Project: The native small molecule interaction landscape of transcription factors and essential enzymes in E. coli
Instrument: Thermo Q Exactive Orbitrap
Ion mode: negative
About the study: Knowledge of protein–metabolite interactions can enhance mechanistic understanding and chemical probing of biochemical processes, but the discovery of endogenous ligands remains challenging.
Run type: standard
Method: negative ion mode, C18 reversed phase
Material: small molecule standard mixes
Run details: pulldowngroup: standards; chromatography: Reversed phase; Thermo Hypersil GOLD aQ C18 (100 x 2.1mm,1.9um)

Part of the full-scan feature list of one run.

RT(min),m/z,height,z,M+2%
1.67,271.098,3.6e4,-,-
1.67,230.948,2.9e4,-,-
1.67,307.119,2.1e4,-,-
1.67,256.074,2.1e4,-,-
1.67,343.119,2.0e4,-,-
1.67,300.099,1.8e4,-,-
1.67,513.112,1.7e4,-,-
1.67,185.154,1.6e4,-,-
1.67,303.087,1.5e4,-,-
1.67,182.988,1.4e4,-,-
1.67,544.908,1.3e4,-,-
1.67,206.904,1.3e4,-,-
1.67,229.144,8.7e3,-,-
1.69,442.980,7.6e4,1,44
1.69,458.926,7.4e4,-,-
1.69,396.987,7.4e4,-,-
1.69,462.935,7.3e4,-,-
1.69,424.950,6.4e4,-,-
1.69,486.920,6.2e4,-,-
1.69,368.980,5.8e4,-,-
1.69,249.034,5.1e4,-,-
1.69,442.948,4.6e4,-,-
1.69,514.915,4.3e4,-,-
1.69,289.003,4.1e4,-,-
1.69,446.957,3.9e4,-,-
1.69,452.945,3.9e4,-,-
1.69,204.983,3.2e4,-,-
1.69,492.963,3.1e4,-,-
1.69,271.061,3.1e4,-,-
1.69,402.968,3.1e4,-,-
1.69,508.940,2.9e4,-,-
1.69,230.986,2.8e4,-,-
1.69,460.923,2.8e4,-,-
1.69,366.956,2.8e4,-,-
1.69,470.943,2.7e4,-,-
1.69,488.917,2.6e4,-,-
1.69,464.931,2.5e4,-,-
1.69,398.984,2.4e4,-,-
1.69,480.940,2.3e4,-,-
1.69,400.970,2.3e4,-,-
1.69,448.954,2.2e4,-,-
1.69,444.945,2.2e4,-,-
1.69,498.918,2.0e4,-,-
1.69,402.923,1.7e4,-,-
1.69,494.959,1.6e4,-,-
1.69,198.787,1.5e4,-,-
1.69,482.939,1.4e4,-,-
1.69,408.972,1.4e4,-,-
1.69,159.102,1.2e4,-,-
1.69,183.011,1.2e4,-,-
1.69,243.033,1.1e4,-,-
1.69,257.139,1.1e4,-,-
1.69,416.945,1.0e4,-,-
1.69,182.947,9.2e3,-,-
1.69,161.979,8.8e3,-,-
1.71,398.973,6.7e4,-,-
1.71,396.975,5.7e4,-,-
1.71,472.940,3.8e4,-,-
1.71,542.910,3.0e4,-,-
1.71,370.977,2.8e4,-,-
1.71,192.902,2.5e4,-,-
1.71,426.947,2.0e4,-,-
1.71,498.938,1.9e4,-,-
1.71,454.942,1.8e4,-,-
1.71,213.185,1.4e4,-,-
1.71,292.958,1.3e4,-,-
1.71,258.921,1.2e4,-,-
1.73,305.067,1.7e4,-,-
1.75,190.930,5.0e4,-,-
1.75,297.077,1.3e4,-,-
1.75,481.114,1.2e4,-,-
1.75,386.815,9.0e3,-,-
1.76,240.945,2.4e4,-,-
1.76,210.913,1.9e4,-,-
1.76,218.009,1.7e4,-,-
1.76,287.056,1.6e4,-,-
1.76,200.911,1.2e4,-,-
1.78,268.907,1.8e4,-,-
1.80,282.908,2.1e4,-,-
1.80,225.092,1.5e4,-,-
1.80,188.911,1.1e4,-,-
1.82,284.268,8.0e3,-,-
1.84,352.076,4.8e4,-,-
1.84,430.093,3.0e4,-,-
1.84,274.029,1.4e4,-,-
1.84,230.058,1.3e4,-,-
1.86,259.061,2.5e4,-,-
1.86,405.083,1.6e4,-,-
1.86,238.894,8.2e3,-,-
1.87,319.082,9.8e4,1,-
1.87,214.934,1.6e4,-,-
1.87,269.212,1.1e4,-,-
1.87,345.098,1.1e4,-,-
1.87,252.945,1.0e4,-,-
1.87,440.788,8.2e3,-,-
1.87,227.128,7.6e3,-,-
1.89,345.840,1.1e4,-,-
1.89,352.848,1.1e4,-,-
1.89,244.927,9.0e3,-,-
1.89,197.946,8.9e3,-,-
